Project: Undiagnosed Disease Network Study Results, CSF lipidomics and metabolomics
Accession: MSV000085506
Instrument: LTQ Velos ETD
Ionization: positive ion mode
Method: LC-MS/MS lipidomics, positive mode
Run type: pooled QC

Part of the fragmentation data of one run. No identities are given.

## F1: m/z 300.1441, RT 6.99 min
MZ 131.984 i 48;
MZ 164.204 i 52;
MZ 168.205 i 67;
MZ 173.162 i 37;
MZ 185.201 i 157;
MZ 192.172 i 48;
MZ 199.016 i 82;
MZ 200.149 i 31;
MZ 215.023 i 108;
MZ 226.154 i 45;
MZ 227.178 i 40;
MZ 228.250 i 999;
MZ 236.256 i 46;
MZ 240.204 i 368;
MZ 241.084 i 197;
MZ 242.275 i 354;
MZ 245.005 i 61;
MZ 247.257 i 37;
MZ 254.262 i 246;
MZ 257.195 i 131;
MZ 265.086 i 99;
MZ 271.151 i 166;
MZ 272.118 i 60;
MZ 283.311 i 388

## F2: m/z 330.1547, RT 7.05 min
MZ 99.055 i 36;
MZ 130.082 i 67;
MZ 143.112 i 75;
MZ 145.151 i 163;
MZ 180.203 i 45;
MZ 185.157 i 54;
MZ 186.040 i 999;
MZ 187.149 i 82;
MZ 188.057 i 56;
MZ 207.156 i 126;
MZ 214.100 i 41;
MZ 227.152 i 62;
MZ 229.213 i 60;
MZ 237.200 i 125;
MZ 238.068 i 82;
MZ 251.140 i 62;
MZ 255.124 i 118;
MZ 256.219 i 142;
MZ 258.193 i 146;
MZ 267.143 i 56;
MZ 268.247 i 472;
MZ 269.280 i 261;
MZ 270.256 i 563;
MZ 271.294 i 44;
MZ 274.137 i 90;
MZ 281.224 i 318;
MZ 286.144 i 76;
MZ 288.148 i 83;
MZ 294.111 i 83;
MZ 298.141 i 51;
MZ 311.275 i 200;
MZ 312.239 i 559;
MZ 313.218 i 250

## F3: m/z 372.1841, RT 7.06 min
MZ 106.115 i 11;
MZ 121.139 i 13;
MZ 133.110 i 15;
MZ 143.098 i 21;
MZ 159.102 i 15;
MZ 184.113 i 14;
MZ 186.011 i 44;
MZ 227.157 i 10;
MZ 228.179 i 14;
MZ 229.157 i 22;
MZ 242.067 i 18;
MZ 249.828 i 10;
MZ 253.303 i 10;
MZ 269.326 i 16;
MZ 273.162 i 147;
MZ 274.265 i 66;
MZ 283.272 i 38;
MZ 287.240 i 18;
MZ 297.164 i 13;
MZ 300.216 i 15;
MZ 310.243 i 11;
MZ 311.323 i 26;
MZ 312.313 i 36;
MZ 313.234 i 21;
MZ 314.188 i 29;
MZ 315.100 i 15;
MZ 334.113 i 12;
MZ 336.306 i 47;
MZ 337.289 i 18;
MZ 340.336 i 16;
MZ 350.291 i 18;
MZ 353.398 i 53;
MZ 354.280 i 154;
MZ 355.332 i 118;
MZ 356.205 i 32;
MZ 372.179 i 999

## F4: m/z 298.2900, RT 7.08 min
MZ 183.199 i 60;
MZ 184.206 i 78;
MZ 234.273 i 103;
MZ 242.263 i 401;
MZ 244.233 i 66;
MZ 245.233 i 83;
MZ 252.225 i 112;
MZ 262.274 i 61;
MZ 263.190 i 261;
MZ 280.190 i 751;
MZ 281.186 i 999

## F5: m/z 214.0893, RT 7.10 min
MZ 59.950 i 68;
MZ 128.171 i 41;
MZ 135.158 i 51;
MZ 140.096 i 93;
MZ 150.015 i 32;
MZ 154.997 i 35;
MZ 158.202 i 451;
MZ 168.176 i 120;
MZ 171.203 i 133;
MZ 172.968 i 190;
MZ 175.170 i 49;
MZ 179.166 i 55;
MZ 182.195 i 128;
MZ 186.186 i 135;
MZ 195.192 i 268;
MZ 196.188 i 464;
MZ 197.197 i 999

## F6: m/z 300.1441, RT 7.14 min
MZ 192.193 i 31;
MZ 197.920 i 32;
MZ 228.217 i 999;
MZ 230.179 i 47;
MZ 240.244 i 222;
MZ 244.186 i 64;
MZ 263.206 i 33;
MZ 265.172 i 60;
MZ 271.174 i 110;
MZ 272.281 i 31;
MZ 282.236 i 296;
MZ 283.206 i 353

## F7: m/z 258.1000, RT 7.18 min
MZ 55.084 i 46;
MZ 103.068 i 127;
MZ 106.124 i 54;
MZ 109.095 i 38;
MZ 112.090 i 128;
MZ 132.941 i 159;
MZ 137.031 i 61;
MZ 147.054 i 41;
MZ 155.098 i 43;
MZ 156.201 i 180;
MZ 158.196 i 124;
MZ 173.079 i 85;
MZ 183.223 i 82;
MZ 186.093 i 64;
MZ 198.138 i 308;
MZ 199.104 i 240;
MZ 200.014 i 225;
MZ 201.060 i 282;
MZ 211.249 i 62;
MZ 213.079 i 69;
MZ 214.120 i 78;
MZ 215.216 i 52;
MZ 216.083 i 236;
MZ 216.864 i 34;
MZ 223.196 i 34;
MZ 225.241 i 104;
MZ 226.121 i 51;
MZ 228.030 i 47;
MZ 229.207 i 45;
MZ 235.067 i 90;
MZ 240.263 i 999;
MZ 241.176 i 360

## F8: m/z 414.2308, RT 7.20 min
MZ 129.053 i 364;
MZ 130.013 i 489;
MZ 131.082 i 41;
MZ 147.031 i 137;
MZ 267.258 i 56;
MZ 271.244 i 33;
MZ 301.136 i 49;
MZ 341.205 i 32;
MZ 354.234 i 33;
MZ 395.321 i 397;
MZ 396.326 i 999;
MZ 397.286 i 525

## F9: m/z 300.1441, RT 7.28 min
MZ 129.975 i 76;
MZ 158.027 i 35;
MZ 167.929 i 34;
MZ 168.997 i 54;
MZ 181.817 i 77;
MZ 189.111 i 79;
MZ 198.154 i 104;
MZ 199.007 i 100;
MZ 214.169 i 77;
MZ 215.039 i 40;
MZ 217.165 i 32;
MZ 241.990 i 161;
MZ 243.212 i 93;
MZ 245.002 i 119;
MZ 254.108 i 341;
MZ 255.234 i 244;
MZ 257.212 i 54;
MZ 264.282 i 69;
MZ 268.035 i 150;
MZ 272.108 i 237;
MZ 276.936 i 112;
MZ 280.329 i 109;
MZ 282.226 i 999;
MZ 283.150 i 981

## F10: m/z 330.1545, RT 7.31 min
MZ 99.113 i 66;
MZ 117.115 i 36;
MZ 119.923 i 120;
MZ 130.087 i 74;
MZ 143.103 i 424;
MZ 145.184 i 379;
MZ 156.046 i 36;
MZ 176.092 i 41;
MZ 186.068 i 999;
MZ 187.118 i 45;
MZ 207.091 i 134;
MZ 219.129 i 45;
MZ 223.252 i 59;
MZ 224.991 i 36;
MZ 237.270 i 76;
MZ 238.252 i 161;
MZ 240.084 i 50;
MZ 255.227 i 129;
MZ 256.149 i 52;
MZ 258.071 i 328;
MZ 259.928 i 96;
MZ 262.194 i 33;
MZ 271.222 i 146;
MZ 272.036 i 131;
MZ 273.179 i 116;
MZ 274.300 i 124;
MZ 281.262 i 41;
MZ 285.305 i 59;
MZ 286.316 i 45;
MZ 288.115 i 61;
MZ 289.134 i 268;
MZ 297.875 i 177;
MZ 301.315 i 50;
MZ 311.227 i 400;
MZ 312.287 i 640;
MZ 313.253 i 322

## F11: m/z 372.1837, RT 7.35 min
MZ 86.082 i 37;
MZ 106.043 i 104;
MZ 132.039 i 364;
MZ 133.130 i 148;
MZ 144.127 i 62;
MZ 161.091 i 41;
MZ 186.173 i 89;
MZ 187.093 i 73;
MZ 254.167 i 38;
MZ 268.256 i 64;
MZ 269.292 i 72;
MZ 283.268 i 148;
MZ 308.977 i 37;
MZ 311.226 i 286;
MZ 312.206 i 999;
MZ 313.270 i 74;
MZ 314.247 i 36;
MZ 315.249 i 37;
MZ 326.231 i 50;
MZ 329.290 i 70;
MZ 330.265 i 189;
MZ 331.172 i 103;
MZ 334.353 i 43;
MZ 336.204 i 47;
MZ 337.246 i 34;
MZ 344.358 i 36;
MZ 353.322 i 215;
MZ 354.275 i 372;
MZ 355.210 i 288;
MZ 356.073 i 597

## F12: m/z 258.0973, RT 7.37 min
MZ 58.034 i 38;
MZ 82.921 i 67;
MZ 100.126 i 47;
MZ 109.045 i 69;
MZ 133.179 i 38;
MZ 135.129 i 51;
MZ 152.137 i 80;
MZ 166.204 i 104;
MZ 168.191 i 150;
MZ 173.204 i 107;
MZ 183.157 i 206;
MZ 184.197 i 65;
MZ 186.185 i 132;
MZ 187.228 i 60;
MZ 198.057 i 162;
MZ 201.146 i 198;
MZ 204.201 i 42;
MZ 212.231 i 183;
MZ 213.237 i 94;
MZ 214.176 i 125;
MZ 215.140 i 189;
MZ 216.119 i 122;
MZ 226.223 i 166;
MZ 229.264 i 56;
MZ 230.182 i 259;
MZ 240.222 i 999;
MZ 241.040 i 381;
MZ 244.202 i 43

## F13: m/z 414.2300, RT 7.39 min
MZ 125.027 i 148;
MZ 129.084 i 167;
MZ 130.099 i 102;
MZ 158.037 i 63;
MZ 185.022 i 286;
MZ 186.155 i 286;
MZ 187.235 i 68;
MZ 266.280 i 44;
MZ 267.234 i 46;
MZ 269.245 i 50;
MZ 284.310 i 41;
MZ 292.256 i 94;
MZ 301.210 i 403;
MZ 302.292 i 66;
MZ 325.371 i 101;
MZ 345.246 i 318;
MZ 346.198 i 127;
MZ 351.249 i 97;
MZ 353.094 i 271;
MZ 354.291 i 248;
MZ 355.279 i 186;
MZ 356.176 i 71;
MZ 357.153 i 154;
MZ 367.373 i 51;
MZ 368.456 i 45;
MZ 370.323 i 112;
MZ 371.337 i 58;
MZ 373.297 i 62;
MZ 378.072 i 48;
MZ 379.313 i 59;
MZ 383.367 i 44;
MZ 393.943 i 48;
MZ 395.315 i 377;
MZ 396.300 i 568;
MZ 397.297 i 999;
MZ 405.936 i 113

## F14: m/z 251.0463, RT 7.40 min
MZ 97.110 i 32;
MZ 117.129 i 66;
MZ 119.106 i 104;
MZ 123.102 i 150;
MZ 125.004 i 81;
MZ 127.101 i 39;
MZ 131.176 i 48;
MZ 135.154 i 137;
MZ 137.137 i 49;
MZ 145.005 i 41;
MZ 147.161 i 83;
MZ 150.162 i 92;
MZ 152.985 i 44;
MZ 166.164 i 38;
MZ 167.214 i 306;
MZ 169.216 i 49;
MZ 173.197 i 48;
MZ 174.981 i 117;
MZ 176.161 i 73;
MZ 179.177 i 141;
MZ 182.233 i 32;
MZ 187.090 i 53;
MZ 190.989 i 308;
MZ 195.250 i 189;
MZ 201.211 i 30;
MZ 206.057 i 100;
MZ 206.961 i 118;
MZ 209.210 i 368;
MZ 215.240 i 523;
MZ 223.273 i 73;
MZ 226.930 i 65;
MZ 232.281 i 497;
MZ 233.245 i 999;
MZ 234.282 i 47

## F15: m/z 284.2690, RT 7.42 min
MZ 74.074 i 999;
MZ 228.241 i 181;
MZ 266.217 i 94;
MZ 267.289 i 99;
MZ 284.266 i 207

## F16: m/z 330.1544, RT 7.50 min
MZ 73.091 i 113;
MZ 83.091 i 128;
MZ 101.062 i 159;
MZ 117.052 i 65;
MZ 145.077 i 292;
MZ 147.037 i 50;
MZ 148.188 i 54;
MZ 167.122 i 65;
MZ 185.230 i 55;
MZ 186.107 i 999;
MZ 187.149 i 135;
MZ 207.153 i 60;
MZ 211.166 i 82;
MZ 212.228 i 78;
MZ 228.209 i 48;
MZ 229.236 i 69;
MZ 235.115 i 90;
MZ 254.189 i 56;
MZ 256.271 i 86;
MZ 258.157 i 281;
MZ 259.175 i 49;
MZ 262.095 i 65;
MZ 268.291 i 457;
MZ 269.277 i 255;
MZ 270.254 i 760;
MZ 271.102 i 72;
MZ 272.299 i 89;
MZ 274.123 i 162;
MZ 281.199 i 111;
MZ 286.027 i 75;
MZ 289.166 i 90;
MZ 294.181 i 104;
MZ 311.289 i 144;
MZ 312.248 i 591;
MZ 313.217 i 262;
MZ 321.964 i 52

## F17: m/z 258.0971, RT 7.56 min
MZ 81.094 i 91;
MZ 89.106 i 107;
MZ 90.080 i 132;
MZ 95.093 i 129;
MZ 97.117 i 78;
MZ 111.004 i 52;
MZ 133.076 i 104;
MZ 135.097 i 122;
MZ 145.161 i 90;
MZ 147.072 i 44;
MZ 158.097 i 43;
MZ 165.140 i 89;
MZ 173.163 i 121;
MZ 174.173 i 47;
MZ 183.129 i 224;
MZ 184.135 i 87;
MZ 186.126 i 74;
MZ 187.163 i 113;
MZ 196.136 i 98;
MZ 197.080 i 39;
MZ 198.025 i 214;
MZ 199.875 i 187;
MZ 201.245 i 477;
MZ 212.152 i 33;
MZ 215.208 i 166;
MZ 216.219 i 117;
MZ 222.268 i 172;
MZ 228.134 i 134;
MZ 230.167 i 281;
MZ 239.241 i 93;
MZ 240.251 i 971;
MZ 241.110 i 999;
MZ 242.155 i 54

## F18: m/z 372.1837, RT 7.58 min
MZ 106.128 i 292;
MZ 115.150 i 55;
MZ 133.168 i 293;
MZ 134.062 i 111;
MZ 144.060 i 50;
MZ 159.187 i 49;
MZ 174.124 i 42;
MZ 186.150 i 223;
MZ 187.224 i 61;
MZ 221.178 i 39;
MZ 259.192 i 46;
MZ 269.241 i 221;
MZ 271.176 i 43;
MZ 273.174 i 52;
MZ 283.297 i 585;
MZ 286.171 i 52;
MZ 293.248 i 61;
MZ 295.137 i 85;
MZ 300.287 i 72;
MZ 310.352 i 44;
MZ 312.338 i 276;
MZ 313.332 i 98;
MZ 314.149 i 103;
MZ 316.196 i 238;
MZ 325.280 i 332;
MZ 326.310 i 178;
MZ 327.261 i 44;
MZ 328.393 i 39;
MZ 330.301 i 85;
MZ 336.030 i 123;
MZ 337.201 i 67;
MZ 340.308 i 148;
MZ 353.300 i 366;
MZ 354.262 i 999;
MZ 355.197 i 307;
MZ 356.039 i 455

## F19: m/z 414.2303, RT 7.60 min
MZ 142.975 i 45;
MZ 148.008 i 174;
MZ 187.103 i 49;
MZ 204.122 i 264;
MZ 271.336 i 59;
MZ 282.192 i 81;
MZ 299.278 i 54;
MZ 301.202 i 383;
MZ 309.272 i 54;
MZ 310.324 i 57;
MZ 313.311 i 68;
MZ 324.393 i 52;
MZ 327.124 i 62;
MZ 329.119 i 71;
MZ 340.277 i 46;
MZ 342.361 i 114;
MZ 353.188 i 109;
MZ 354.232 i 325;
MZ 355.243 i 96;
MZ 356.397 i 102;
MZ 357.260 i 351;
MZ 358.261 i 75;
MZ 368.673 i 57;
MZ 370.431 i 68;
MZ 371.333 i 119;
MZ 373.090 i 105;
MZ 375.742 i 66;
MZ 377.192 i 44;
MZ 378.225 i 97;
MZ 379.241 i 55;
MZ 382.328 i 697;
MZ 383.392 i 79;
MZ 395.271 i 258;
MZ 396.306 i 318;
MZ 397.251 i 999;
MZ 405.872 i 145

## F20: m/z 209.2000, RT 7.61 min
MZ 100.077 i 58;
MZ 139.175 i 216;
MZ 148.968 i 733;
MZ 153.135 i 97;
MZ 163.064 i 42;
MZ 166.981 i 347;
MZ 173.118 i 40;
MZ 191.014 i 999

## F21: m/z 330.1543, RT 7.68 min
MZ 123.105 i 93;
MZ 130.073 i 80;
MZ 145.135 i 248;
MZ 148.165 i 39;
MZ 186.060 i 999;
MZ 192.896 i 41;
MZ 200.169 i 44;
MZ 207.184 i 124;
MZ 208.062 i 76;
MZ 222.119 i 45;
MZ 229.237 i 42;
MZ 232.112 i 83;
MZ 237.180 i 74;
MZ 238.231 i 61;
MZ 246.151 i 53;
MZ 254.208 i 57;
MZ 255.202 i 114;
MZ 256.193 i 53;
MZ 258.134 i 210;
MZ 260.058 i 61;
MZ 262.021 i 38;
MZ 268.262 i 384;
MZ 269.278 i 248;
MZ 270.151 i 443;
MZ 270.922 i 52;
MZ 272.163 i 102;
MZ 274.095 i 383;
MZ 281.141 i 70;
MZ 284.352 i 56;
MZ 286.038 i 74;
MZ 295.164 i 47;
MZ 302.262 i 108;
MZ 311.297 i 192;
MZ 312.280 i 288;
MZ 313.242 i 120;
MZ 321.667 i 47

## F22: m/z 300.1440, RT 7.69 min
MZ 89.998 i 999;
MZ 169.121 i 37;
MZ 198.112 i 31;
MZ 200.181 i 49;
MZ 232.216 i 40;
MZ 235.127 i 55;
MZ 240.142 i 81;
MZ 241.842 i 31;
MZ 264.325 i 59;
MZ 268.269 i 599;
MZ 282.177 i 441;
MZ 283.238 i 164

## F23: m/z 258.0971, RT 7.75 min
MZ 107.134 i 54;
MZ 109.029 i 79;
MZ 119.929 i 36;
MZ 125.122 i 73;
MZ 133.082 i 32;
MZ 147.169 i 69;
MZ 148.181 i 63;
MZ 159.008 i 44;
MZ 161.105 i 92;
MZ 170.072 i 81;
MZ 171.069 i 65;
MZ 180.138 i 75;
MZ 186.100 i 60;
MZ 198.078 i 355;
MZ 200.105 i 193;
MZ 212.089 i 61;
MZ 216.093 i 42;
MZ 217.010 i 80;
MZ 217.788 i 88;
MZ 219.838 i 85;
MZ 226.228 i 128;
MZ 229.155 i 139;
MZ 230.218 i 122;
MZ 238.275 i 69;
MZ 240.174 i 999;
MZ 241.085 i 749

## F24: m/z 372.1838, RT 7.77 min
MZ 99.106 i 59;
MZ 109.139 i 55;
MZ 129.140 i 64;
MZ 133.005 i 56;
MZ 143.084 i 111;
MZ 144.066 i 137;
MZ 159.176 i 69;
MZ 161.064 i 999;
MZ 162.072 i 157;
MZ 186.073 i 178;
MZ 187.150 i 95;
MZ 212.192 i 154;
MZ 228.256 i 232;
MZ 229.263 i 56;
MZ 242.157 i 97;
MZ 268.187 i 117;
MZ 269.259 i 153;
MZ 283.327 i 297;
MZ 299.312 i 136;
MZ 300.192 i 136;
MZ 309.326 i 96;
MZ 310.349 i 108;
MZ 311.311 i 331;
MZ 312.236 i 569;
MZ 313.162 i 63;
MZ 315.099 i 69;
MZ 316.265 i 128;
MZ 319.281 i 62;
MZ 325.298 i 66;
MZ 327.219 i 169;
MZ 328.213 i 63;
MZ 330.244 i 74;
MZ 353.221 i 222;
MZ 354.381 i 411;
MZ 355.292 i 407;
MZ 356.098 i 170

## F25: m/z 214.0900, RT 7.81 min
MZ 155.189 i 115;
MZ 156.913 i 267;
MZ 158.169 i 724;
MZ 168.148 i 42;
MZ 169.012 i 96;
MZ 173.048 i 234;
MZ 184.978 i 78;
MZ 195.080 i 145;
MZ 196.112 i 999;
MZ 197.172 i 456

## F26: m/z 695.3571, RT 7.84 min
MZ 184.192 i 41;
MZ 289.173 i 91;
MZ 311.302 i 128;
MZ 352.141 i 37;
MZ 359.230 i 106;
MZ 389.428 i 31;
MZ 438.339 i 84;
MZ 454.520 i 62;
MZ 457.536 i 48;
MZ 507.264 i 147;
MZ 517.805 i 61;
MZ 539.261 i 63;
MZ 579.204 i 58;
MZ 579.840 i 58;
MZ 607.076 i 33;
MZ 618.682 i 75;
MZ 623.288 i 75;
MZ 635.334 i 135;
MZ 636.507 i 31;
MZ 637.470 i 302;
MZ 639.226 i 106;
MZ 645.523 i 100;
MZ 646.542 i 65;
MZ 649.480 i 56;
MZ 652.547 i 32;
MZ 656.832 i 69;
MZ 660.276 i 225;
MZ 661.527 i 121;
MZ 663.568 i 31;
MZ 674.483 i 125;
MZ 677.337 i 150;
MZ 679.317 i 33;
MZ 683.930 i 102;
MZ 686.579 i 455;
MZ 687.221 i 94;
MZ 695.348 i 999

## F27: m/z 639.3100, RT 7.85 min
MZ 337.024 i 31;
MZ 338.027 i 31;
MZ 393.086 i 43;
MZ 394.090 i 85;
MZ 395.091 i 70;
MZ 526.183 i 165;
MZ 527.186 i 310;
MZ 582.246 i 249;
MZ 583.249 i 999;
MZ 639.311 i 158

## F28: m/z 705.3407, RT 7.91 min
MZ 184.134 i 188;
MZ 245.013 i 49;
MZ 345.420 i 70;
MZ 371.244 i 97;
MZ 386.689 i 73;
MZ 402.202 i 40;
MZ 403.348 i 82;
MZ 521.392 i 135;
MZ 522.398 i 108;
MZ 538.581 i 93;
MZ 583.455 i 89;
MZ 586.336 i 113;
MZ 593.189 i 54;
MZ 599.427 i 51;
MZ 615.903 i 61;
MZ 625.105 i 49;
MZ 628.736 i 101;
MZ 637.435 i 331;
MZ 638.439 i 116;
MZ 645.379 i 376;
MZ 646.411 i 785;
MZ 647.401 i 258;
MZ 656.287 i 98;
MZ 660.433 i 58;
MZ 661.460 i 55;
MZ 663.438 i 92;
MZ 666.756 i 50;
MZ 669.324 i 59;
MZ 673.395 i 244;
MZ 675.155 i 78;
MZ 675.844 i 52;
MZ 677.232 i 257;
MZ 678.267 i 109;
MZ 687.823 i 172;
MZ 696.628 i 999;
MZ 697.379 i 202

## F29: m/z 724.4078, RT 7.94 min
MZ 184.113 i 48;
MZ 276.186 i 118;
MZ 296.264 i 65;
MZ 437.385 i 57;
MZ 441.056 i 52;
MZ 473.359 i 54;
MZ 506.446 i 45;
MZ 514.224 i 55;
MZ 518.263 i 98;
MZ 520.385 i 80;
MZ 555.368 i 59;
MZ 559.448 i 75;
MZ 580.298 i 52;
MZ 587.552 i 74;
MZ 600.388 i 41;
MZ 635.550 i 51;
MZ 638.295 i 999;
MZ 643.211 i 41;
MZ 647.474 i 98;
MZ 654.302 i 63;
MZ 656.349 i 164;
MZ 659.332 i 42;
MZ 665.159 i 121;
MZ 667.610 i 41;
MZ 668.424 i 152;
MZ 669.228 i 87;
MZ 674.483 i 137;
MZ 675.542 i 590;
MZ 676.288 i 68;
MZ 677.210 i 128;
MZ 689.799 i 205;
MZ 690.754 i 451;
MZ 692.262 i 243;
MZ 705.720 i 88;
MZ 706.756 i 330;
MZ 707.491 i 204

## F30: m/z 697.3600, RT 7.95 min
MZ 637.310 i 999;
MZ 638.377 i 146;
MZ 659.386 i 127;
MZ 660.564 i 39;
MZ 688.525 i 40;
MZ 697.359 i 70
